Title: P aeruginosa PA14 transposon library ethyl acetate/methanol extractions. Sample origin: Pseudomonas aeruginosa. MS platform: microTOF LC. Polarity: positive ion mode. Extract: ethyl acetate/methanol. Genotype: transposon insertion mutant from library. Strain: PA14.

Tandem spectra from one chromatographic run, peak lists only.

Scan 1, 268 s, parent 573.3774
**above 25% of base peak** 286.1808,288.1952
**5-25%** 159.0679,203.1195,244.0707,272.1974,287.1873,289.1944,300.1844,557.6105
**below 5%** 158.0486,162.0483,172.0741,174.0447,198.1268,200.0606,226.0533,261.2724,271.1834,285.9625,287.3080,298.2086,299.2163,304.2093,314.2126,315.2018,343.1349,361.1466,391.0421,486.2565,530.1723

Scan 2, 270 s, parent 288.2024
**above 25% of base peak** 288.1982
**5-25%** 147.0623,159.0642,162.0497,172.0721,175.0587,186.0840,188.0673,286.1816
**below 5%** 130.0595,133.0417,145.0426,146.0538,148.0661,158.0565,160.0681,161.0716,163.0533,173.0762,174.0499,176.0641,183.0661,184.0705,185.0798,187.0844,189.0712,198.0864,199.0935,200.1009,202.0832,212.0987,214.1128,228.1325,230.1147,270.1857

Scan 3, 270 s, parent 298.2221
**above 25% of base peak** 159.0630,172.0718,296.2005
**5-25%** 158.0568,160.0677,173.0789,174.0785,175.0639,183.0682,184.0795,185.0770,186.0914,198.0918,199.0908,200.1149,210.0919,216.1028,224.1116
**below 5%** 84.0688,116.0405,139.0322,146.0508,167.0939,168.0676,170.0484,171.0756,180.0411,188.0745,196.0773,197.0832,202.0898,226.1302,228.1355,240.1337,242.1529,288.1517

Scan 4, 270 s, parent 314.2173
**above 25% of base peak** 159.0626,160.0717,175.0581,184.0708,188.0699,314.2133
**5-25%** 130.0570,135.0919,139.9205,146.0514,147.0672,158.0568,161.0846,162.0481,172.0809,174.0533,176.0738,183.0643,185.0841,186.0826,187.0914,189.0723,190.0729,196.0689,198.1008,199.0973,200.0999,202.0764,212.1058,216.1122,218.0939,221.0692,224.1123,230.1063,237.1207,297.2022

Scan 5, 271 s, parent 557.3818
**above 25% of base peak** 270.1859,272.2015,288.1949
**5-25%** 271.1885,284.2004,285.2001,286.1837
**below 5%** 186.0867,260.1612,273.2117,274.1877,289.1949,444.3201

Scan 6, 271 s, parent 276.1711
**above 25% of base peak** 175.0604,273.2047,274.1921
**5-25%** 146.0548,147.0647,159.0612,160.0656,161.0686,173.0735,174.0813,176.0603,188.0692
**below 5%** 118.0612,130.0521,158.0488,172.0678,189.0819,190.0862,203.0902,230.1159

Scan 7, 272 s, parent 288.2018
**above 25% of base peak** 288.1981
**5-25%** 159.0643,162.0506,172.0724,175.0595,186.0837,286.1829
**below 5%** 130.0560,144.0426,146.0537,147.0622,158.0569,160.0697,173.0814,174.0588,176.0635,187.0860,188.0694,189.0694,190.0818,200.0992,202.0844,214.1198,228.1382,230.1213,242.1500,256.1693,270.1869

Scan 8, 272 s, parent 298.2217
**above 25% of base peak** 159.0627,172.0714,298.2183
**5-25%** 158.0550,160.0675,173.0775,184.0715,198.0904,212.1015,296.2021
**below 5%** 81.0568,130.0571,144.0401,145.0522,146.0509,154.0595,161.0746,174.0531,175.0570,176.0691,181.1205,182.0998,183.0770,185.0847,186.0898,189.0725,197.0861,199.0974,200.1050,210.0853,211.0941,214.0837,225.1060,225.9867,226.1043,268.1646

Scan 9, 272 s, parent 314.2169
**above 25% of base peak** 159.0638,175.0582,184.0720,185.0802,196.0722,314.2141
**5-25%** 131.0623,146.0134,158.0537,160.0748,162.0463,172.0721,174.0532,175.1484,176.0633,183.0717,186.0843,188.0640,189.0725,192.0643,198.0854,199.1024,200.1084,208.1104,209.0678,210.0829,212.0925,216.1019,221.0977,227.1188,296.2041,312.1976
**below 5%** 155.1533,156.0791,197.0751,226.1304

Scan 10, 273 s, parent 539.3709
**above 25% of base peak** 270.1852,272.2021
**5-25%** 271.1893,273.2022
**below 5%** 288.1956,289.1915

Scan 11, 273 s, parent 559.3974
**above 25% of base peak** 272.2009,288.1956
**5-25%** 270.1840,273.2049,289.2002
**below 5%** 271.1911,274.1989,286.1813,290.1977,298.2161

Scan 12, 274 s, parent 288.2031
**above 25% of base peak** 159.0643,162.0512,172.0728,175.0600,186.0877
**5-25%** 130.0595,144.0401,146.0546,147.0619,158.0550,160.0675,173.0780,176.0653,187.0891,188.0689,200.1015,214.1194,270.1870,286.1836
**below 5%** 116.0412,163.0581,184.0731,189.0722,198.0878,228.1387,242.1543

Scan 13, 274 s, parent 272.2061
**above 25% of base peak** 159.0636,172.0721,184.0721,270.1855
**5-25%** 160.0665,173.0774,175.0602,185.0786,186.0800
**below 5%** 146.0541,158.0574,168.0740,174.0774,188.0754,198.0831

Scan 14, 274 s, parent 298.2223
**above 25% of base peak** 159.0633,172.0727
**5-25%** 160.0675,173.0761,184.0725,185.0770,186.0863,198.0888,200.0973,210.0877,212.1051,296.2003
**below 5%** 130.0582,158.0504,161.0683,170.0901,174.0838,175.0578,177.0383,183.0625,196.0735,199.0951,211.1019,213.1022,224.1124,238.1230

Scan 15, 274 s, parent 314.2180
**above 25% of base peak** 146.0549,159.0622,160.0699,162.0517,172.0715,173.0762,175.0598,184.0726,186.0835,188.0681,198.0851
**5-25%** 117.0522,128.0512,130.0594,147.0596,147.8181,158.0553,174.0506,185.0817,196.0740,199.0794,200.0773,201.1041,202.0876,210.0828,212.1097,216.0985,224.1110,236.1011,254.1512,255.1582,263.1204,268.2528,296.2021,296.3239,312.2000

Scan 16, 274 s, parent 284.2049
**above 25% of base peak** 159.0629,172.0744,174.0516,175.0599,186.0518,188.0678
**5-25%** 93.0409,114.9512,130.0571,146.0558,147.0596,158.0577,160.0727,161.0393,162.0473,168.0735,176.0621,184.0719,185.0748,187.0570,189.0740,198.0889,200.0722,201.0764,202.0835,210.0828,242.1431,269.1723
**below 5%** 132.0713,145.0412,156.0757,214.0806,226.0917,230.1161,230.1838,270.1706

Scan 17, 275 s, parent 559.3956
**above 25% of base peak** 270.1848,272.2011,288.1955,289.2008
**5-25%** 162.0535,200.1421,256.1366,260.1692,269.2037,271.1922,273.2062,274.1927,298.2142,303.2324,311.0967,431.2114
**below 5%** 258.1502,285.1195,288.9470,290.2042,373.1156,436.1758

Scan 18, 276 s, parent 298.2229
**above 25% of base peak** 159.0640,172.0729,298.2184
**5-25%** 160.0685,173.0787,184.0750,296.2000
**below 5%** 145.0520,146.0504,158.0558,161.0849,174.0788,183.0649,185.0780,186.0893,196.0777,197.0823,198.0890,199.0990,200.1107,210.0896,212.1043,214.1237

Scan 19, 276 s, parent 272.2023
**above 25% of base peak** 146.0576,159.0641,160.0683,172.0715,175.0602,184.0714,185.0785,186.0529,270.1838
**5-25%** 120.0296,130.0594,132.0713,133.0401,147.0596,161.0629,168.0774,173.0755,176.0659,177.0432,187.0710,188.0750,189.0813,198.0843,199.0878,200.0917,201.0761,202.0876
**below 5%** 145.0489,167.0693,170.0568,172.9535,174.0495,203.0927,213.0995,216.1030,269.1828

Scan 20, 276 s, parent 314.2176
**above 25% of base peak** 159.0626,172.0713,175.0587,184.0708
**5-25%** 146.0572,158.0524,160.0697,162.0475,173.0755,176.0633,183.0602,185.0794,186.0885,188.0670,196.0759,198.0883,210.0870,216.0999,225.0413,296.2042,297.1990,312.1967
**below 5%** 106.0539,144.0373,187.0854,196.1583,199.0986,200.1028,202.0864,212.1016,215.1108,217.0735,227.0996,230.1258,272.2013,299.0623

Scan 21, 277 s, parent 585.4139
**above 25% of base peak** 298.2180
**5-25%** 288.1924,296.1997,299.2219,314.1971
**below 5%** 159.0589,172.0710,185.0795,202.1128,203.0291,270.1772,286.1752,289.1924,290.2067,297.2062,299.1138,300.2223,301.0829,301.2046,313.2139,315.2122,317.1746,319.2325,381.9956,448.4277,472.2207,477.1088,537.5073,559.3892

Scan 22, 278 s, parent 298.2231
**above 25% of base peak** 159.0641,172.0732
**5-25%** 158.0557,160.0671,173.0783,186.0901,198.0888,210.0883,296.2016
**below 5%** 130.0585,145.0432,176.0614,183.0646,184.0719,185.0808,199.0943,200.1018,211.0913,212.1059

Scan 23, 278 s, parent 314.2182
**above 25% of base peak** 159.0637,172.0723,314.2138
**5-25%** 146.0518,158.0563,160.0690,162.0491,173.0803,174.0521,175.0588,176.0663,183.0667,184.0716,185.0805,186.0846,188.0653,198.0879,211.0921,212.1104,216.1053,226.1220,296.2016,312.1912
**below 5%** 105.0257,119.0609,132.0421,163.0566,171.0618,189.0720,196.0711,200.1083,202.0898,210.0941,214.1193,254.1514,268.1671

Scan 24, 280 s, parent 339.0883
**above 25% of base peak** 160.0378,186.0540,190.0289
**5-25%** 100.0110,120.0406,158.0652,161.0363,165.0489,173.1216,180.0414,185.0885,187.0590,188.0588,191.0334,192.0293,197.0793,209.1051,219.9812,222.0375,223.0010,231.2105,280.1373,297.2030,336.2639,337.1527,339.0866

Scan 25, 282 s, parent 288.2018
**above 25% of base peak** 175.0603,186.0528,188.0683,286.1838
**5-25%** 146.0544,147.0618,159.0630,176.0636,187.0562,189.0742,202.0833
**below 5%** 130.0555,158.0571,162.0493,172.0722,174.0486,200.0716,201.0793,214.0905

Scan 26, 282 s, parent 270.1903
**above 25% of base peak** 159.0659,168.0760,175.0677,184.0737,185.0769,186.0823
**5-25%** 97.0180,125.0181,147.0596,158.0569,173.0754,174.0535,211.0541,224.1507,267.2725,268.3173

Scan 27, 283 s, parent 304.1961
**above 25% of base peak** 159.0612,175.0581,186.0904,302.2072
**5-25%** 133.0401,134.0567,146.0526,147.0596,158.9718,162.0592,166.0656,172.0703,173.0195,173.0877,174.0535,176.0644,177.0602,188.0659,188.1446,189.0638,192.0732,196.0780,197.0905,201.0721,202.0735,202.1763,203.0746,212.1111,214.0843,216.1124,226.0826,228.1094,243.1560,257.1578,259.1446,261.2421

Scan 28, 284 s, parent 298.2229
**above 25% of base peak** 159.0644,172.0728,298.2188
**5-25%** 160.0687,173.0788,296.2032
**below 5%** 145.0476,158.0527,161.0695,183.0650,184.0727,185.0797,186.0881,196.0743,198.0885,199.0953,200.1012,210.0900,211.0930,212.1062

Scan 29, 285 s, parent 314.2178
**above 25% of base peak** 159.0644,172.0727,184.0732,314.2138
**5-25%** 146.0523,158.0549,160.0697,162.0507,171.0658,173.0751,174.0525,175.0593,176.0659,183.0655,185.0808,186.0820,188.0685,196.0754,198.0913,199.0954,210.0903,212.1022,216.1001,296.2045,312.2016
**below 5%** 130.0604,132.0408,147.0631,187.0932,189.0799,197.0786,200.0978,202.0890,211.0970,214.1198,226.1198

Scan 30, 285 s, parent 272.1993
**above 25% of base peak** 172.0727,184.0757,270.1842,272.2002
**5-25%** 146.0489,159.0676,160.0636,162.0489,167.0942,168.0844,171.0560,173.0795,175.0603,185.0803,186.0602,187.0971,188.0711,191.0764,198.0851,211.1006

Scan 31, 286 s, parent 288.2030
**above 25% of base peak** 175.0609,288.2003
**5-25%** 147.0632,176.0643,186.0526,188.0689,286.1845
**below 5%** 130.0589,146.0544,148.0652,174.0524,187.0572,189.0752,202.0845

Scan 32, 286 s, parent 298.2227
**above 25% of base peak** 159.0640,172.0732,298.2194
**5-25%** 160.0694,173.0778,296.2044
**below 5%** 145.0462,146.0557,158.0559,174.0790,184.0722,185.0816,186.0872,198.0897,200.1032,210.0905,212.1028

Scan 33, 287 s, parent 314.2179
**above 25% of base peak** 159.0637,172.0743,314.2132
**5-25%** 146.0545,158.0547,160.0695,162.0505,174.0511,175.0590,176.0665,183.0669,184.0736,186.0846,188.0680,198.0903,202.0846,212.1042,216.0992,296.1999
**below 5%** 116.0410,145.0453,156.0729,163.0517,173.0748,185.0768,189.0729,196.0756,199.0956,200.1009,210.0921,213.1116,226.1173,230.1143,244.1344,297.2043,312.2176

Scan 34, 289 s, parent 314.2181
**above 25% of base peak** 159.0639,172.0722,314.2140
**5-25%** 146.0546,158.0552,160.0704,162.0511,173.0763,174.0529,175.0609,176.0647,183.0640,184.0739,186.0871,188.0677,198.0898,202.0854,212.1076,216.1020,296.2006
**below 5%** 130.0596,144.0394,163.0522,185.0772,189.0725,196.0740,197.0803,199.0941,200.1037,210.0890,214.1162,225.1150,226.1222,230.1165,240.1391,244.1350

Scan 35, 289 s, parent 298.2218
**above 25% of base peak** 159.0626,172.0729,175.0591,210.0889,296.2012
**5-25%** 145.0464,146.0516,158.0543,160.0686,173.0781,183.0656,184.0728,185.0790,186.0853,188.0671,196.0713,197.0754,198.0900,211.0953,224.1006
**below 5%** 95.0752,103.0428,117.0456,117.9162,130.0627,147.0607,154.0519,161.0768,167.0697,189.0730,199.0925,212.1045,225.1163,226.1180,227.0959,235.0842

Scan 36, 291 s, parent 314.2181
**above 25% of base peak** 159.0626,175.0601,314.2137
**5-25%** 146.0547,158.0551,160.0689,162.0488,172.0720,174.0515,184.0735,188.0688,189.0704,198.0875,312.2304
**below 5%** 130.0571,147.0661,156.0760,161.0639,173.0784,176.0652,183.0652,185.0761,186.0672,196.0752,197.0760,199.0921,200.0929,202.0883,210.0929,212.1077,216.0991,224.1067,226.1171,245.1078,268.1712,296.2050

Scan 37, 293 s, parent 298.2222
**above 25% of base peak** 159.0624,172.0735,184.0714,185.0795,296.2016
**5-25%** 157.0647,160.0699,170.0614,173.0827,183.0654,186.0879,198.0878,200.1060,210.0855,211.1018,223.9598,224.0991,225.1299
**below 5%** 93.0593,131.0623,145.0510,147.0596,149.0452,155.0659,167.0610,168.0744,169.0803,171.0641,175.0609,187.1066,196.0779,197.1505,203.8746,226.1112,227.0803,282.2744

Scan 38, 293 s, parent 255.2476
**above 25% of base peak** 130.1553,225.1346,255.2445
**5-25%** 156.1272,160.0667,173.1548,216.1123,231.0356

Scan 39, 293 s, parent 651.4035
**above 25% of base peak** 153.1222,171.1339
**5-25%** 111.0387,135.1112,153.0485,154.1251,171.0642,172.1361,189.1480,213.0773,239.0894,258.1092
**below 5%** 85.0130,95.0656,97.0516,107.0750,109.0850,117.0495,129.0341,147.0659,157.0407,169.0442,172.0577,173.1430,183.0605,195.0617,201.0775,257.1066,275.1177,276.9298,286.1860,293.1227,325.2050,341.2809,362.2383,550.1075

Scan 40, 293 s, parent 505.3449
**above 25% of base peak** 135.1088,153.1201,171.1346
**5-25%** 93.0532,107.0805,125.0822,136.1104,154.1198,172.1413,246.1069,276.1821,279.1880,293.1942,302.2010,315.1006
**below 5%** 81.0625,83.0709,97.0556,101.0783,111.1153,130.0499,255.2397,282.0710,283.0567,324.0795,503.3557
